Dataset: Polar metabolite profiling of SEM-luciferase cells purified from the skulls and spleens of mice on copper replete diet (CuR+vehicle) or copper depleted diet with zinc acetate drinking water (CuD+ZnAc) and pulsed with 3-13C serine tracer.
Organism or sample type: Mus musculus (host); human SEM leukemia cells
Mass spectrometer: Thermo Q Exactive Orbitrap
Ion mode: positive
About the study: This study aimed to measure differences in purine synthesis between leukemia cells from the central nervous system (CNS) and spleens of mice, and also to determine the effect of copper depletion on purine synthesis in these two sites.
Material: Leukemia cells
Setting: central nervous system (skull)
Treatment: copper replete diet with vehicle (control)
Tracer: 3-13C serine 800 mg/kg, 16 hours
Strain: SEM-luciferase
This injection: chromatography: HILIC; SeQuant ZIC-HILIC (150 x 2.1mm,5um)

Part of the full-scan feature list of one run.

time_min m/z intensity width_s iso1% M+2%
1.79 775.608 3.0e5 9 - -
1.79 354.284 2.2e5 8 - -
1.79 90.288 2.1e5 9 - -
1.81 774.567 1.5e6 22 49 -
1.81 750.510 1.4e6 25 43 -
1.81 585.192 1.3e6 19 35 -
1.81 862.599 1.1e6 21 53 -
1.81 797.556 6.8e5 25 65 -
1.81 818.606 6.6e5 53 - -
1.81 90.176 6.1e5 25 - -
1.81 468.945 6.0e5 37 - -
1.81 742.540 5.7e5 15 - -
1.81 813.650 5.2e5 33 - -
1.81 842.607 5.2e5 11 - -
1.81 779.451 4.8e5 9 - -
1.81 89.952 4.7e5 36 - -
1.81 786.493 4.4e5 15 - -
1.81 868.622 4.3e5 50 - -
1.81 878.543 4.2e5 14 - -
1.81 800.583 4.1e5 18 - -
1.81 87.285 3.9e5 18 - -
1.81 748.546 3.5e5 14 - -
1.81 536.469 3.4e5 7 - -
1.81 520.321 3.3e5 13 - -
1.81 717.527 3.2e5 9 - -
1.81 719.311 2.9e5 13 - -
1.81 728.524 2.9e5 8 - -
1.81 781.561 2.6e5 13 - -
1.81 84.730 2.2e5 7 - -
1.81 88.288 2.2e5 10 - -
1.83 804.521 1.2e6 26 57 -
1.83 441.762 5.6e5 15 - -
1.83 616.429 5.3e5 22 - -
1.83 496.391 3.0e5 13 - -
1.85 86.951 1.5e6 23 - -
1.85 859.574 1.5e6 24 - -
1.85 742.504 1.4e6 37 - -
1.85 792.558 1.4e6 32 57 -
1.85 457.277 1.3e6 54 - -
1.85 89.842 1.2e6 22 - -
1.85 84.620 1.2e6 21 - -
1.85 90.064 1.0e6 19 - -
1.85 734.419 9.6e5 14 38 -
1.85 84.283 9.4e5 28 - -
1.85 773.592 9.4e5 16 - -
1.85 90.177 8.4e5 22 - -
1.85 89.840 8.3e5 32 - -
1.85 764.489 8.2e5 24 - -
1.85 84.618 8.2e5 28 - -
1.85 81.392 5.7e5 33 - -
1.85 731.572 5.3e5 23 - -
1.85 755.509 5.2e5 19 - -
1.85 811.635 4.7e5 13 - -
1.85 676.513 4.6e5 26 - -
1.85 78.173 4.4e5 17 - -
1.85 716.488 4.3e5 26 - -
1.85 392.234 4.2e5 15 - -
1.85 644.459 3.8e5 19 - -
1.85 684.169 3.7e5 14 - -
1.85 295.179 3.7e5 10 - -
1.85 614.450 3.1e5 23 - -
1.85 89.616 2.9e5 13 - -
1.85 688.486 2.5e5 13 - -
1.85 87.733 2.0e5 10 - -
1.87 87.398 1.4e6 24 - -
1.87 855.543 1.3e6 22 - -
1.87 690.393 1.3e6 15 48 -
1.87 558.314 1.3e6 14 - -
1.87 84.285 1.3e6 21 - -
1.87 756.157 1.1e6 14 45 -
1.87 86.950 1.1e6 28 - -
1.87 420.309 1.0e6 34 - -
1.87 87.511 1.0e6 21 - -
1.87 184.072 1.0e6 32 - -
1.87 796.552 9.8e5 25 - -
1.87 778.447 9.0e5 13 - -
1.87 446.966 8.6e5 15 - -
1.87 861.590 8.5e5 14 - -
1.87 81.394 8.0e5 19 - -
1.87 87.509 7.9e5 22 - -
1.87 556.407 7.3e5 14 - -
1.87 299.150 7.2e5 16 - -
1.87 716.524 7.2e5 19 - -
1.87 87.063 7.2e5 21 - -
1.87 512.382 6.9e5 18 - -
1.87 87.174 6.6e5 21 - -
1.87 352.143 6.3e5 15 - -
1.87 472.310 6.2e5 36 - -
1.87 78.174 6.1e5 17 - -
1.87 87.061 5.6e5 28 - -
1.87 84.396 5.5e5 24 - -
1.87 87.287 5.2e5 22 - -
1.87 870.967 5.1e5 11 - -
1.87 502.010 5.1e5 23 - -
1.87 816.606 4.7e5 14 - -
1.87 364.325 4.6e5 19 - -
1.87 84.394 4.5e5 18 - -
1.87 416.205 4.4e5 9 - -
1.87 453.342 4.3e5 8 - -
1.87 540.412 4.1e5 14 - -
1.87 81.505 4.1e5 11 - -
1.87 764.566 4.0e5 17 - -
1.87 237.107 3.8e5 8 - -
1.87 599.355 3.6e5 8 - -
1.87 89.618 3.6e5 18 - -
1.87 87.735 3.5e5 15 - -
1.87 357.198 3.5e5 9 - -
1.87 452.368 3.5e5 9 - -
1.87 87.621 3.2e5 14 - -
1.87 81.504 3.2e5 13 - -
1.87 255.116 3.2e5 6 - -
1.87 90.290 2.6e5 8 - -
1.87 883.577 2.5e5 13 - -
1.87 92.732 2.3e5 11 - -
1.89 704.490 1.3e6 18 62 -
1.89 514.289 1.1e6 15 - -
1.89 528.377 1.1e6 17 - -
1.89 718.504 5.9e5 34 72 -
1.89 844.623 5.2e5 53 55 -
1.89 820.588 5.1e5 30 73 -
1.89 312.314 4.5e5 25 - -
1.89 776.547 3.9e5 21 - -
1.89 593.137 3.6e5 16 - -
1.89 429.263 3.5e5 22 - -
1.91 646.366 1.4e6 14 30 -
1.91 470.039 1.3e6 16 - -
1.91 602.339 1.1e6 16 - -
1.91 239.123 1.1e6 19 - -
1.91 675.509 1.0e6 19 - -
1.91 754.505 8.8e5 33 - -
1.91 369.219 8.4e5 13 - -
1.91 774.603 7.6e5 25 - -
1.91 340.232 6.7e5 19 - -
1.91 468.360 6.1e5 29 - -
1.91 822.473 4.8e5 10 - -
1.91 729.556 4.3e5 13 - -
1.91 322.281 4.3e5 22 - -
1.91 209.115 4.3e5 15 - -
1.91 382.275 4.2e5 24 - -
1.91 692.525 4.1e5 16 - -
1.91 660.454 4.0e5 14 - -
1.91 293.165 3.7e5 13 - -
1.91 865.620 3.0e5 13 - -
1.91 344.226 2.7e5 16 - -
1.91 436.374 2.5e5 11 - -
1.92 463.338 1.1e6 17 - -
1.92 424.340 6.8e5 23 - -
1.92 380.172 5.4e5 16 - -
1.92 754.538 5.0e5 65 - -
1.92 460.243 4.5e5 14 - -
1.92 600.433 4.2e5 16 - -
1.92 415.189 3.2e5 7 - -
1.92 343.171 3.1e5 10 - -
1.94 352.289 1.5e6 21 24 -
1.94 335.265 7.9e5 17 - -
1.94 572.402 6.7e5 19 - -
1.94 426.246 5.4e5 9 - -
1.94 570.423 4.4e5 33 - -
1.94 328.991 3.6e5 28 - -
1.94 277.191 3.3e5 8 - -
1.96 470.266 7.7e5 14 - -
1.96 386.212 7.1e5 17 - -
1.96 294.216 4.9e5 25 - -
1.96 368.245 4.8e5 18 - -
1.96 562.811 4.5e5 9 - -
1.96 384.752 4.4e5 14 - -
1.96 305.235 4.4e5 19 - -
1.96 272.214 4.0e5 25 - -
1.96 293.186 4.0e5 9 - -
1.96 442.257 3.4e5 13 - -
1.98 291.243 1.5e6 18 - -
1.98 103.086 9.5e5 20 - -
1.98 247.220 7.3e5 18 - -
1.98 321.228 6.9e5 11 - -
1.98 423.252 6.5e5 15 - -
1.98 478.354 5.0e5 22 - -
1.98 332.135 4.5e5 20 - -
1.98 350.289 4.1e5 34 - -
1.98 476.235 4.1e5 13 - -
1.98 300.205 4.0e5 17 - -
1.98 326.291 2.9e5 16 - -
2.00 360.164 1.3e6 15 - -
2.00 399.336 1.3e6 18 - -
2.00 380.317 9.5e5 22 - -
2.00 482.294 9.3e5 21 - -
2.00 443.246 8.6e5 16 - -
2.00 622.366 7.7e5 11 - -
2.00 466.300 7.6e5 23 - -
2.00 424.319 6.7e5 18 - -
2.00 784.459 6.7e5 14 - -
2.00 366.281 6.2e5 26 - -
2.00 628.348 6.0e5 20 - -
2.00 606.331 5.7e5 22 - -
2.00 676.377 5.4e5 21 - -
2.00 546.320 5.2e5 20 - -
2.00 322.245 5.1e5 19 - -
2.00 350.310 5.1e5 24 - -
2.00 445.262 4.9e5 16 - -
2.00 672.374 4.6e5 14 - -
2.00 326.994 4.5e5 16 - -
2.00 370.716 4.1e5 11 - -
2.00 441.335 4.0e5 11 - -
2.00 508.343 3.9e5 13 - -
2.00 269.203 3.5e5 18 - -
2.00 254.205 3.3e5 14 - -
2.00 324.203 3.3e5 48 - -
2.00 202.179 2.9e5 9 - -
2.00 384.291 2.9e5 8 - -
2.00 456.378 2.6e5 14 - -
2.02 490.292 1.4e6 11 - -
2.02 336.296 1.3e6 24 - -
2.02 428.347 1.2e6 17 44 -
2.02 780.426 1.2e6 11 39 -
2.02 534.314 9.8e5 15 - -
2.02 578.340 8.3e5 16 - -
2.02 505.381 6.8e5 16 - -
2.02 348.706 6.6e5 15 - -
2.02 562.309 6.3e5 9 - -
2.02 824.453 6.2e5 14 - -
2.02 315.110 5.7e5 17 - -
2.02 355.997 5.5e5 7 - -
2.02 191.106 5.0e5 13 - -
2.02 286.191 4.6e5 25 - -
2.02 397.313 4.3e5 13 - -
2.02 384.276 4.3e5 7 - -
2.02 316.198 4.2e5 17 - -
2.02 636.382 4.1e5 11 - -
2.02 584.824 3.6e5 9 - -
2.02 288.243 3.5e5 9 - -
2.04 401.240 1.3e6 16 43 -
2.04 421.236 1.1e6 14 47 -
2.04 309.215 1.0e6 17 - -
2.04 140.081 9.5e5 7 - -
2.04 355.203 7.8e5 11 - -
2.04 137.082 6.6e5 13 - -
2.04 465.256 5.5e5 14 - -
2.04 208.167 4.2e5 49 - -
2.04 180.174 4.1e5 17 - -
2.04 304.288 4.0e5 47 - -
2.04 269.130 3.3e5 6 - -
2.04 354.268 2.8e5 11 - -
2.06 446.270 9.3e5 11 - -
2.06 335.208 6.9e5 17 - -
2.06 399.726 5.4e5 20 - -
2.06 332.317 5.3e5 58 - -
2.06 496.274 4.9e5 11 - -
2.06 250.057 4.9e5 14 - -
2.06 517.088 4.1e5 6 - -
2.06 386.306 3.4e5 11 - -
2.06 742.540 3.2e5 61 - -
2.08 198.184 9.2e5 28 - -
2.08 163.075 8.9e5 25 - -
2.08 518.285 7.8e5 15 - -
2.08 209.151 7.0e5 57 - -
2.08 118.065 6.1e5 61 - -
2.08 592.355 5.5e5 10 - -
2.08 295.200 4.9e5 21 - -
2.08 328.095 4.5e5 38 - -
2.08 242.170 4.4e5 39 - -
2.08 266.165 3.4e5 7 - -
2.08 167.106 2.9e5 7 - -
2.08 432.285 2.8e5 8 - -
2.08 340.194 2.7e5 7 - -
2.10 548.329 8.6e5 13 - -
2.10 632.350 6.4e5 20 - -
2.10 494.294 4.3e5 16 - -
2.10 288.280 3.7e5 28 - -
2.10 510.359 3.4e5 18 - -
2.10 227.161 2.9e5 8 - -
2.12 544.301 1.4e6 18 30 -
2.12 230.170 1.2e6 11 - -
2.12 370.276 1.1e6 18 - -
2.12 371.307 1.0e6 15 - -
2.12 588.324 9.8e5 11 34 -
2.12 368.260 9.1e5 15 - -
2.12 402.247 7.6e5 15 - -
2.12 275.223 6.8e5 9 - -
2.12 459.253 6.2e5 8 - -
2.12 540.296 6.0e5 14 - -
2.12 348.048 5.5e5 7 - -
2.12 296.231 5.2e5 9 - -
2.12 236.042 5.2e5 7 - -
2.13 460.285 8.6e5 9 - -
2.13 192.137 5.1e5 32 - -
2.13 123.080 5.0e5 34 - -
2.13 288.218 3.4e5 6 - -
2.13 155.106 2.9e5 33 - -
2.15 504.307 7.3e5 13 - -
2.15 358.226 5.7e5 10 - -
2.15 455.222 3.9e5 9 - -
2.17 253.093 1.5e6 8 - -
2.17 500.276 1.4e6 14 - -
2.17 343.279 1.1e6 13 32 -
2.17 344.263 1.1e6 13 - -
2.17 416.263 9.5e5 9 - -
2.17 216.192 8.7e5 13 - -
2.17 163.132 7.7e5 22 - -
2.17 445.026 6.9e5 8 - -
2.17 415.231 6.8e5 11 - -
2.17 461.332 3.8e5 71 - -
2.19 411.200 9.5e5 8 - -
2.19 207.055 8.4e5 21 - -
2.19 237.165 8.3e5 10 - -
2.19 224.025 5.4e5 6 - -
2.19 446.233 4.7e5 9 - -
2.19 219.054 4.2e5 7 - -
2.19 399.307 3.5e5 6 - -
2.19 270.162 3.0e5 24 - -
2.19 205.084 2.9e5 8 - -
2.19 726.505 2.5e5 20 - -
2.21 372.240 1.4e6 7 - -
2.21 198.148 1.3e6 8 - -
2.21 412.231 1.0e6 7 - -
2.21 120.080 9.8e5 11 - -
2.21 193.143 7.5e5 13 - -
2.21 402.190 6.3e5 7 - -
2.21 514.188 6.0e5 7 - -
2.21 238.196 5.8e5 6 - -
2.21 316.234 4.8e5 17 - -
2.21 216.156 4.6e5 13 - -
2.21 247.082 4.5e5 49 - -
2.21 243.093 4.4e5 8 - -
2.21 258.162 4.4e5 22 - -
2.21 755.508 3.2e5 13 - -
2.23 367.177 9.7e5 8 - -
2.23 402.211 7.6e5 7 - -
2.23 146.117 7.5e5 8 - -
2.23 533.066 6.9e5 6 - -
2.23 125.015 4.4e5 17 - -
2.23 360.258 3.8e5 6 - -
2.23 194.117 2.8e5 62 - -
2.25 666.234 7.2e5 7 - -
2.25 164.073 6.5e5 15 - -
2.25 323.156 5.6e5 11 - -
2.25 368.209 5.2e5 13 - -
2.25 135.101 4.5e5 13 - -
2.25 340.180 4.2e5 13 - -
2.25 209.052 3.2e5 10 - -
2.25 819.610 2.9e5 18 - -
2.27 156.137 4.5e5 22 - -
2.27 184.132 3.2e5 10 - -
2.27 255.200 3.1e5 65 - -
2.29 97.076 1.2e6 6 - -
2.29 140.081 1.1e6 5 - -
2.29 137.082 9.0e5 7 - -
2.29 136.086 6.1e5 9 - -
2.29 165.113 5.6e5 9 - -
2.29 176.138 5.0e5 22 - -
2.29 166.097 4.4e5 11 - -
2.29 158.096 3.1e5 11 - -
2.31 202.085 5.7e5 11 - -
2.31 332.229 3.9e5 22 - -
2.31 386.212 3.5e5 20 - -
2.31 326.994 3.3e5 9 - -
2.33 431.011 1.0e6 15 - -
2.33 219.109 7.1e5 16 - -
2.33 104.106 2.7e5 9 - -
2.33 78.173 2.2e5 30 - -
2.35 208.014 5.0e5 13 - -
2.35 137.059 3.9e5 14 - -
2.36 136.075 4.5e5 11 - -
2.36 300.278 3.0e5 31 - -
2.38 252.072 1.1e6 14 - -
2.38 254.069 4.7e5 13 - -
2.38 238.058 4.5e5 16 - -
2.38 133.085 3.5e5 21 - -
2.38 748.582 2.6e5 13 - -
2.38 179.069 2.4e5 8 - -
2.40 274.266 9.1e5 24 - -
2.40 445.357 5.1e5 55 - -
2.40 174.148 4.5e5 14 - -
2.40 274.193 4.4e5 22 - -
2.40 306.252 2.8e5 13 - -
2.40 228.155 2.7e5 17 - -
2.40 227.172 2.7e5 14 - -
2.42 246.236 1.4e6 20 - -
2.42 193.162 8.0e5 14 - -
2.42 212.147 7.1e5 13 - -
2.42 314.169 5.5e5 21 - -
2.42 243.128 4.1e5 23 - -
2.42 177.111 3.8e5 23 - -
2.42 156.080 3.6e5 28 - -
2.42 842.606 3.3e5 17 - -
2.42 771.537 2.8e5 15 - -
2.42 156.101 2.5e5 26 - -
2.42 247.160 2.4e5 13 - -
2.42 505.381 2.1e5 8 - -
2.44 121.075 7.4e5 10 - -
2.44 731.572 3.4e5 50 - -
2.44 358.351 2.8e5 76 - -
2.44 290.259 2.5e5 32 - -
2.44 103.131 2.4e5 25 - -
2.44 219.054 2.1e5 9 - -
2.46 366.056 3.7e5 15 - -
2.46 182.091 3.6e5 16 - -
2.46 866.608 3.3e5 28 - -
2.46 90.091 3.2e5 57 - -
2.46 242.207 2.2e5 9 - -
2.48 268.952 8.3e5 29 - -
2.48 124.075 3.4e5 14 - -
